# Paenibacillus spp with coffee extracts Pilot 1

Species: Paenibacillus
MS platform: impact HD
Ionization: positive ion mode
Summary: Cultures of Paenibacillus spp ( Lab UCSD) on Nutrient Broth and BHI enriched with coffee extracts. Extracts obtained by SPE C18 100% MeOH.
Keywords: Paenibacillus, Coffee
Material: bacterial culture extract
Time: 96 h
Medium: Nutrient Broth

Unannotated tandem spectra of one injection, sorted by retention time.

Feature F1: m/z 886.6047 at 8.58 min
mz[706.146]=5, mz[706.481]=7, mz[828.222]=5, mz[837.571]=5, mz[837.905]=6, mz[838.243]=5, mz[842.073]=5, mz[842.306]=5, mz[842.815]=4, mz[862.594]=4, mz[869.107]=7, mz[869.355]=9, mz[869.604]=9, mz[869.863]=8, mz[870.111]=7, mz[883.612]=13, mz[883.861]=24, mz[884.115]=18, mz[884.371]=20, mz[884.616]=8, mz[884.863]=5, mz[886.603]=100

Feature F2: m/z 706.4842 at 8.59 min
mz[117.057]=1, mz[175.107]=1, mz[313.186]=1, mz[380.236]=1, mz[389.241]=1, mz[409.258]=1, mz[438.281]=1, mz[447.286]=1, mz[467.300]=1, mz[495.263]=1, mz[496.326]=1, mz[525.348]=1, mz[554.367]=1, mz[583.392]=1, mz[607.391]=1, mz[663.457]=1, mz[679.458]=1, mz[686.802]=1, mz[687.137]=1, mz[687.473]=1, mz[703.431]=1, mz[706.483]=100

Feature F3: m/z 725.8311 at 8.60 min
mz[685.437]=100, mz[686.441]=50, mz[687.443]=12, mz[706.149]=20, mz[706.484]=18, mz[706.817]=13, mz[707.151]=5, mz[723.996]=7, mz[724.248]=9, mz[725.831]=66

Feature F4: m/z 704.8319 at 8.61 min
mz[117.058]=100, mz[175.107]=80, mz[186.098]=66, mz[380.235]=50, mz[389.243]=85, mz[409.256]=98, mz[438.280]=92, mz[438.783]=53, mz[447.285]=100, mz[467.304]=79, mz[496.324]=79, mz[525.346]=72, mz[551.320]=63, mz[559.513]=55, mz[607.397]=67, mz[663.454]=70, mz[679.465]=66, mz[686.798]=92, mz[687.135]=79, mz[701.478]=81, mz[701.812]=93

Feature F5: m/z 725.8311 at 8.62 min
mz[685.436]=100, mz[686.439]=48, mz[687.443]=10, mz[706.148]=28, mz[706.483]=24, mz[706.818]=13, mz[707.153]=7, mz[723.995]=9, mz[724.245]=11, mz[725.831]=86

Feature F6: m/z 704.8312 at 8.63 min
mz[117.057]=74, mz[175.108]=65, mz[186.098]=65, mz[313.183]=53, mz[380.239]=78, mz[389.241]=100, mz[409.257]=86, mz[409.760]=51, mz[438.281]=71, mz[447.287]=87, mz[467.303]=56, mz[467.804]=67, mz[496.324]=91, mz[496.823]=58, mz[525.345]=79, mz[554.363]=57, mz[559.517]=55, mz[663.453]=61, mz[679.458]=51, mz[686.803]=74, mz[701.474]=68, mz[701.803]=66

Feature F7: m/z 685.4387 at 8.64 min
mz[685.437]=100

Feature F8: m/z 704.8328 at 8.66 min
mz[117.057]=55, mz[175.109]=90, mz[186.098]=56, mz[215.124]=51, mz[273.169]=48, mz[380.237]=87, mz[389.242]=100, mz[409.260]=63, mz[438.283]=82, mz[447.287]=78, mz[467.304]=78, mz[496.326]=71, mz[607.397]=42, mz[621.422]=56, mz[663.452]=54, mz[670.452]=47, mz[679.461]=46, mz[701.473]=59, mz[701.805]=43

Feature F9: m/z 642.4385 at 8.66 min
mz[64.935]=1, mz[80.991]=3, mz[104.957]=2, mz[157.093]=3, mz[172.954]=2, mz[176.036]=2, mz[186.970]=2, mz[371.224]=2, mz[559.516]=17, mz[560.518]=6, mz[561.528]=1, mz[639.419]=1, mz[640.415]=1, mz[642.437]=100

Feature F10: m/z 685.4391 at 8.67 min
mz[685.439]=100

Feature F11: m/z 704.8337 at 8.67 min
mz[117.057]=67, mz[175.106]=68, mz[233.157]=40, mz[313.185]=38, mz[380.237]=43, mz[389.240]=73, mz[409.257]=89, mz[438.282]=76, mz[447.287]=73, mz[467.307]=100, mz[496.328]=76, mz[496.830]=39, mz[505.331]=57, mz[525.347]=48, mz[554.369]=38, mz[583.387]=38, mz[607.399]=43, mz[621.416]=51, mz[663.456]=61, mz[679.465]=45, mz[701.136]=44, mz[701.812]=45

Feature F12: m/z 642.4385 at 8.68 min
mz[157.097]=2, mz[175.011]=1, mz[206.114]=2, mz[559.518]=15, mz[560.516]=6, mz[628.421]=1, mz[639.326]=1, mz[639.427]=2, mz[640.424]=1, mz[642.437]=100

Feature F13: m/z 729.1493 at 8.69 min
mz[685.438]=75, mz[686.441]=40, mz[687.445]=9, mz[706.151]=34, mz[706.485]=34, mz[706.821]=23, mz[707.154]=9, mz[725.498]=52, mz[725.833]=100, mz[726.168]=76, mz[726.503]=36, mz[726.839]=14, mz[727.169]=4

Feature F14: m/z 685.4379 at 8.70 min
mz[685.438]=100

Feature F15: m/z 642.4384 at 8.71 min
mz[157.093]=2, mz[184.866]=2, mz[371.237]=1, mz[559.514]=17, mz[560.512]=2, mz[628.760]=2, mz[639.107]=2, mz[639.413]=2, mz[640.935]=1, mz[642.437]=100

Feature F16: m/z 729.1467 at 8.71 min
mz[685.437]=71, mz[686.441]=36, mz[687.444]=8, mz[706.150]=28, mz[706.485]=29, mz[706.819]=17, mz[707.153]=8, mz[725.497]=50, mz[725.832]=100, mz[726.166]=72, mz[726.501]=33, mz[726.836]=15, mz[727.169]=5

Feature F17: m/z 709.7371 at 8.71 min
mz[706.150]=54, mz[706.484]=100, mz[706.819]=72, mz[707.154]=33, mz[707.487]=14, mz[707.824]=5, mz[709.737]=5

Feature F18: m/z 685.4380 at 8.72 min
mz[685.437]=100

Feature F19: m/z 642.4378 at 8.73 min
mz[104.957]=4, mz[157.092]=7, mz[176.037]=3, mz[177.093]=2, mz[186.969]=2, mz[559.518]=17, mz[560.514]=6, mz[639.104]=2, mz[639.296]=2, mz[640.420]=3, mz[642.437]=100

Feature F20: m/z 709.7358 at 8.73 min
mz[706.150]=57, mz[706.484]=100, mz[706.818]=72, mz[707.152]=34, mz[707.487]=15, mz[707.821]=4, mz[709.737]=6

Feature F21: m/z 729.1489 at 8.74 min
mz[685.437]=67, mz[686.441]=36, mz[687.445]=9, mz[706.147]=23, mz[706.485]=27, mz[706.820]=15, mz[707.151]=7, mz[725.496]=53, mz[725.831]=100, mz[726.166]=80, mz[726.499]=36, mz[726.835]=15, mz[727.170]=6

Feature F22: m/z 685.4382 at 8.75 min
mz[661.785]=1, mz[685.438]=100

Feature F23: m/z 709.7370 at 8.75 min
mz[706.150]=59, mz[706.484]=100, mz[706.819]=76, mz[707.153]=35, mz[707.486]=14, mz[707.821]=4, mz[709.737]=8

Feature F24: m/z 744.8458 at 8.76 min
mz[706.148]=4, mz[706.484]=10, mz[706.812]=4, mz[709.490]=4, mz[709.732]=4, mz[709.986]=4, mz[721.735]=5, mz[723.989]=4, mz[724.248]=6, mz[724.495]=6, mz[724.749]=4, mz[724.820]=6, mz[725.161]=12, mz[725.498]=44, mz[725.830]=40, mz[726.165]=35, mz[726.501]=18, mz[740.846]=5, mz[741.180]=15, mz[741.506]=9, mz[741.839]=4, mz[744.845]=100

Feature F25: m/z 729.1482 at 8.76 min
mz[685.437]=54, mz[686.441]=29, mz[687.446]=7, mz[706.150]=16, mz[706.483]=17, mz[706.818]=12, mz[707.153]=5, mz[725.496]=52, mz[725.831]=100, mz[726.166]=85, mz[726.500]=34, mz[726.835]=15, mz[727.169]=5

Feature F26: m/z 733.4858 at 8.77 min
mz[706.151]=90, mz[706.484]=100, mz[706.819]=90, mz[707.150]=58, mz[707.485]=22, mz[707.826]=9, mz[709.484]=7, mz[709.731]=10, mz[709.988]=10, mz[710.237]=4, mz[710.484]=7, mz[715.487]=5, mz[715.819]=4, mz[730.492]=10, mz[730.823]=5, mz[731.491]=6, mz[733.496]=10

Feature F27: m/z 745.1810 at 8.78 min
mz[685.435]=4, mz[703.424]=3, mz[706.148]=6, mz[706.486]=5, mz[706.818]=4, mz[709.490]=3, mz[710.484]=3, mz[721.173]=3, mz[721.490]=3, mz[721.737]=4, mz[724.246]=3, mz[724.825]=8, mz[725.158]=7, mz[725.248]=3, mz[725.496]=56, mz[725.831]=49, mz[726.166]=27, mz[726.498]=14, mz[726.834]=6, mz[741.511]=6, mz[743.494]=3, mz[745.179]=100

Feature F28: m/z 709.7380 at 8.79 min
mz[706.150]=58, mz[706.485]=100, mz[706.819]=72, mz[707.154]=33, mz[707.488]=14, mz[709.738]=9

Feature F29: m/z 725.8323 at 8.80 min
mz[685.438]=42, mz[686.440]=21, mz[687.445]=5, mz[706.151]=6, mz[706.484]=4, mz[706.816]=3, mz[709.737]=2, mz[723.995]=5, mz[724.247]=7, mz[725.832]=100

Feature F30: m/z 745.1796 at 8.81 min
mz[117.057]=2, mz[706.480]=4, mz[706.828]=2, mz[709.990]=4, mz[710.480]=3, mz[715.824]=2, mz[721.488]=3, mz[721.982]=2, mz[724.252]=4, mz[724.494]=2, mz[724.746]=3, mz[724.826]=4, mz[725.155]=4, mz[725.216]=2, mz[725.499]=39, mz[725.832]=34, mz[726.166]=18, mz[726.495]=10, mz[726.833]=4, mz[741.503]=5, mz[743.493]=4, mz[745.180]=100

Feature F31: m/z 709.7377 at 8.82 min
mz[706.150]=58, mz[706.484]=100, mz[706.819]=72, mz[707.154]=35, mz[707.485]=14, mz[709.736]=14

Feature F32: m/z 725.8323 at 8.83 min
mz[685.437]=37, mz[686.441]=17, mz[687.442]=4, mz[706.148]=3, mz[706.483]=3, mz[706.820]=1, mz[709.737]=2, mz[722.235]=2, mz[723.996]=3, mz[724.249]=7, mz[725.832]=100

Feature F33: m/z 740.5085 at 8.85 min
mz[117.057]=8, mz[438.280]=5, mz[706.484]=4, mz[720.497]=6, mz[720.996]=6, mz[721.485]=7, mz[721.728]=7, mz[721.984]=13, mz[722.231]=5, mz[723.991]=5, mz[724.242]=9, mz[724.497]=9, mz[724.746]=6, mz[725.492]=4, mz[736.744]=9, mz[736.990]=6, mz[737.246]=6, mz[737.493]=8, mz[738.504]=11, mz[738.754]=19, mz[739.005]=17, mz[740.506]=100

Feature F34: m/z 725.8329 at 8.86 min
mz[685.438]=34, mz[686.442]=17, mz[687.443]=4, mz[706.486]=1, mz[709.734]=2, mz[723.996]=4, mz[724.249]=6, mz[725.832]=100

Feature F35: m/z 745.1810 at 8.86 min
mz[117.056]=2, mz[389.242]=1, mz[438.278]=2, mz[467.305]=1, mz[710.235]=2, mz[721.489]=2, mz[721.988]=3, mz[724.240]=2, mz[724.497]=2, mz[724.749]=2, mz[724.825]=2, mz[724.992]=2, mz[725.495]=31, mz[725.832]=27, mz[726.167]=18, mz[726.500]=8, mz[726.833]=2, mz[741.180]=1, mz[741.512]=2, mz[741.845]=2, mz[743.497]=3, mz[745.180]=100

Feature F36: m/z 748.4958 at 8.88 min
mz[725.499]=42, mz[725.832]=52, mz[726.167]=29, mz[726.499]=12, mz[726.837]=7, mz[744.845]=67, mz[745.179]=100, mz[745.514]=78, mz[745.850]=38, mz[746.183]=15, mz[746.262]=5, mz[746.517]=9

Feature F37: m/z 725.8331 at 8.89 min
mz[685.438]=29, mz[686.442]=14, mz[687.447]=3, mz[709.738]=2, mz[709.990]=2, mz[722.231]=2, mz[723.994]=3, mz[724.247]=5, mz[725.833]=100

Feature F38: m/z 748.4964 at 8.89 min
mz[725.497]=43, mz[725.832]=45, mz[726.168]=28, mz[726.500]=12, mz[726.840]=5, mz[744.846]=65, mz[745.181]=100, mz[745.514]=74, mz[745.849]=34, mz[746.185]=13, mz[746.257]=6, mz[746.514]=8

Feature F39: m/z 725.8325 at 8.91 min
mz[438.280]=1, mz[447.287]=1, mz[685.437]=25, mz[686.441]=12, mz[687.444]=3, mz[709.984]=1, mz[723.998]=3, mz[724.247]=5, mz[725.832]=100

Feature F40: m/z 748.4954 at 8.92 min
mz[725.497]=37, mz[725.832]=43, mz[726.168]=26, mz[726.500]=12, mz[726.835]=5, mz[744.845]=62, mz[745.180]=100, mz[745.513]=73, mz[745.849]=35, mz[746.183]=13, mz[746.514]=7

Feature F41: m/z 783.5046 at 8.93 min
mz[725.495]=80, mz[725.831]=100, mz[726.165]=55, mz[726.500]=29, mz[726.837]=14, mz[759.523]=6

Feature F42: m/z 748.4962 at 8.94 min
mz[725.497]=36, mz[725.832]=43, mz[726.165]=24, mz[726.500]=12, mz[726.837]=5, mz[744.510]=4, mz[744.845]=64, mz[745.179]=100, mz[745.514]=74, mz[745.848]=35, mz[746.183]=14, mz[746.514]=8

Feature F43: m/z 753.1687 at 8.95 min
mz[685.442]=17, mz[686.439]=6, mz[709.738]=10, mz[709.986]=7, mz[710.240]=4, mz[710.481]=6, mz[725.496]=87, mz[725.833]=100, mz[726.166]=72, mz[726.501]=39, mz[726.835]=19, mz[727.178]=10, mz[749.510]=5, mz[749.756]=5, mz[749.846]=4, mz[750.017]=6, mz[750.176]=5, mz[750.266]=5, mz[750.509]=14, mz[750.753]=7, mz[751.000]=10, mz[751.250]=7

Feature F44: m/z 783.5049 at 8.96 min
mz[725.498]=84, mz[725.832]=100, mz[726.166]=68, mz[726.502]=32, mz[726.836]=14, mz[745.176]=4, mz[781.344]=5, mz[781.746]=4

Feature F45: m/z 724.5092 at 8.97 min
mz[409.259]=5, mz[438.281]=4, mz[685.437]=100, mz[686.441]=44, mz[687.447]=7, mz[709.741]=4, mz[721.484]=6, mz[721.734]=7, mz[721.982]=9, mz[722.231]=5

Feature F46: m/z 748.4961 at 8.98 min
mz[725.497]=32, mz[725.833]=37, mz[726.167]=23, mz[726.499]=11, mz[726.837]=4, mz[744.846]=65, mz[745.180]=100, mz[745.515]=78, mz[745.848]=37, mz[746.181]=12, mz[746.261]=5, mz[746.517]=7

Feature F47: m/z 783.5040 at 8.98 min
mz[725.497]=76, mz[725.831]=100, mz[726.167]=60, mz[726.499]=33, mz[726.837]=11, mz[727.170]=4, mz[745.176]=5, mz[760.190]=4, mz[781.547]=4, mz[781.744]=5

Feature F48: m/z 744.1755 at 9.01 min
mz[438.279]=7, mz[447.284]=6, mz[699.475]=5, mz[709.479]=5, mz[709.733]=6, mz[709.985]=7, mz[723.995]=13, mz[724.248]=16, mz[724.496]=10, mz[724.748]=7, mz[724.990]=8, mz[725.241]=4, mz[725.496]=71, mz[725.830]=100, mz[726.164]=56, mz[726.501]=20, mz[726.833]=7, mz[740.505]=24, mz[740.843]=20, mz[741.174]=13, mz[741.502]=7, mz[744.173]=82

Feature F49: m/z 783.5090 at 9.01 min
mz[725.496]=83, mz[725.831]=100, mz[726.165]=59, mz[726.501]=30, mz[726.834]=9, mz[727.168]=5, mz[736.245]=5, mz[747.250]=5, mz[759.518]=4, mz[759.852]=6, mz[760.189]=4, mz[781.341]=5

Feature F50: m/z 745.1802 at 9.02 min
mz[438.281]=1, mz[496.323]=1, mz[505.330]=1, mz[709.482]=1, mz[709.738]=2, mz[723.995]=1, mz[724.249]=2, mz[724.751]=1, mz[725.497]=23, mz[725.831]=22, mz[726.167]=11, mz[726.499]=5, mz[726.833]=2, mz[745.180]=100

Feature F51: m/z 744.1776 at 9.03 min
mz[117.057]=5, mz[380.239]=5, mz[699.719]=4, mz[709.744]=6, mz[709.989]=5, mz[723.993]=7, mz[724.245]=15, mz[724.494]=15, mz[724.752]=9, mz[724.993]=5, mz[725.235]=9, mz[725.496]=75, mz[725.738]=5, mz[725.832]=100, mz[726.166]=60, mz[726.502]=20, mz[726.832]=11, mz[740.510]=20, mz[740.843]=22, mz[741.176]=9, mz[741.508]=6, mz[744.174]=86

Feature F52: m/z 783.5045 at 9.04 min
mz[725.498]=90, mz[725.832]=100, mz[726.167]=70, mz[726.503]=29, mz[726.834]=13, mz[727.168]=7, mz[736.492]=6, mz[745.187]=5, mz[759.515]=5, mz[759.856]=5, mz[760.194]=6, mz[781.341]=5

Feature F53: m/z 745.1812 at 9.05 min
mz[389.249]=1, mz[409.259]=1, mz[438.284]=1, mz[447.283]=1, mz[496.327]=1, mz[709.489]=1, mz[709.735]=1, mz[709.987]=2, mz[710.489]=1, mz[723.998]=1, mz[724.252]=2, mz[724.497]=2, mz[724.746]=1, mz[725.242]=1, mz[725.498]=19, mz[725.834]=17, mz[726.168]=10, mz[726.501]=6, mz[726.836]=2, mz[741.505]=1, mz[743.496]=1, mz[745.180]=100

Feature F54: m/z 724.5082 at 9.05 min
mz[685.438]=100, mz[686.442]=38, mz[687.444]=7, mz[709.737]=6, mz[709.987]=6, mz[721.486]=5, mz[721.735]=5, mz[721.987]=5, mz[724.501]=19

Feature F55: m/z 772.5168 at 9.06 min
mz[725.497]=100, mz[725.832]=87, mz[726.166]=55, mz[726.499]=33, mz[726.831]=11, mz[736.247]=13, mz[744.173]=15, mz[744.506]=11, mz[744.846]=91, mz[745.182]=82, mz[745.516]=61, mz[745.850]=37, mz[746.185]=23, mz[746.515]=10, mz[768.848]=12, mz[769.186]=24, mz[769.515]=29, mz[769.733]=11, mz[769.863]=10, mz[770.128]=16, mz[770.515]=11, mz[772.519]=48

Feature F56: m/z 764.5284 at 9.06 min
mz[685.439]=40, mz[686.441]=14, mz[724.250]=9, mz[724.497]=10, mz[725.501]=17, mz[725.828]=14, mz[726.164]=11, mz[744.173]=8, mz[744.510]=16, mz[744.845]=71, mz[745.180]=57, mz[745.517]=34, mz[745.845]=25, mz[747.000]=12, mz[747.251]=10, mz[747.501]=10, mz[761.512]=26, mz[761.761]=38, mz[762.014]=38, mz[762.264]=28, mz[762.514]=19, mz[764.529]=100

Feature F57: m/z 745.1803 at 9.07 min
mz[117.058]=1, mz[438.282]=1, mz[447.283]=1, mz[467.307]=1, mz[699.474]=1, mz[709.734]=1, mz[709.981]=1, mz[710.238]=1, mz[723.996]=1, mz[724.239]=1, mz[724.497]=2, mz[724.748]=1, mz[724.992]=1, mz[725.240]=1, mz[725.496]=17, mz[725.732]=1, mz[725.831]=15, mz[726.168]=8, mz[726.500]=5, mz[726.832]=1, mz[743.487]=1, mz[745.179]=100

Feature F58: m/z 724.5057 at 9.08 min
mz[685.437]=100, mz[686.441]=44, mz[687.446]=8, mz[709.486]=6, mz[709.734]=11, mz[709.986]=6, mz[721.732]=5, mz[721.989]=6, mz[724.499]=21

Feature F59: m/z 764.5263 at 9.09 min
mz[685.438]=25, mz[686.445]=12, mz[724.242]=10, mz[724.493]=7, mz[725.492]=13, mz[725.830]=10, mz[744.169]=7, mz[744.508]=12, mz[744.844]=64, mz[745.177]=67, mz[745.513]=38, mz[745.847]=21, mz[746.184]=7, mz[747.010]=7, mz[747.249]=8, mz[747.497]=9, mz[761.512]=27, mz[761.760]=58, mz[762.011]=45, mz[762.261]=24, mz[762.514]=13, mz[764.526]=100

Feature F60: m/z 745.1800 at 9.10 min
mz[117.056]=1, mz[525.346]=1, mz[699.978]=1, mz[709.488]=1, mz[709.734]=1, mz[709.993]=1, mz[710.237]=1, mz[710.722]=1, mz[723.998]=1, mz[724.242]=2, mz[724.495]=2, mz[724.751]=1, mz[724.994]=1, mz[725.238]=1, mz[725.497]=12, mz[725.737]=1, mz[725.832]=11, mz[725.987]=1, mz[726.166]=6, mz[726.501]=3, mz[726.837]=1, mz[745.180]=100

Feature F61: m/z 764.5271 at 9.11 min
mz[685.439]=17, mz[686.436]=7, mz[723.999]=7, mz[724.247]=7, mz[724.499]=7, mz[725.238]=5, mz[725.497]=9, mz[725.833]=6, mz[744.175]=5, mz[744.503]=8, mz[744.845]=58, mz[745.180]=53, mz[745.515]=31, mz[745.848]=17, mz[746.179]=7, mz[760.854]=5, mz[761.511]=35, mz[761.758]=39, mz[762.012]=37, mz[762.263]=24, mz[762.512]=14, mz[764.526]=100

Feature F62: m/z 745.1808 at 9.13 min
mz[380.234]=1, mz[409.257]=1, mz[438.281]=1, mz[496.323]=1, mz[554.376]=1, mz[699.970]=1, mz[709.486]=1, mz[709.736]=1, mz[709.986]=1, mz[710.244]=1, mz[724.249]=1, mz[724.497]=2, mz[724.752]=1, mz[724.993]=1, mz[725.237]=1, mz[725.497]=11, mz[725.740]=1, mz[725.831]=9, mz[726.168]=5, mz[726.501]=2, mz[726.839]=1, mz[745.180]=100

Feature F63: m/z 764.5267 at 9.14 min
mz[685.438]=14, mz[686.441]=7, mz[723.999]=6, mz[724.253]=10, mz[724.499]=6, mz[725.237]=6, mz[725.484]=10, mz[726.166]=5, mz[744.508]=5, mz[744.847]=51, mz[745.181]=50, mz[745.515]=26, mz[745.849]=16, mz[746.186]=7, mz[747.500]=5, mz[761.512]=32, mz[761.761]=47, mz[762.010]=45, mz[762.263]=26, mz[762.512]=14, mz[762.760]=6, mz[764.529]=100
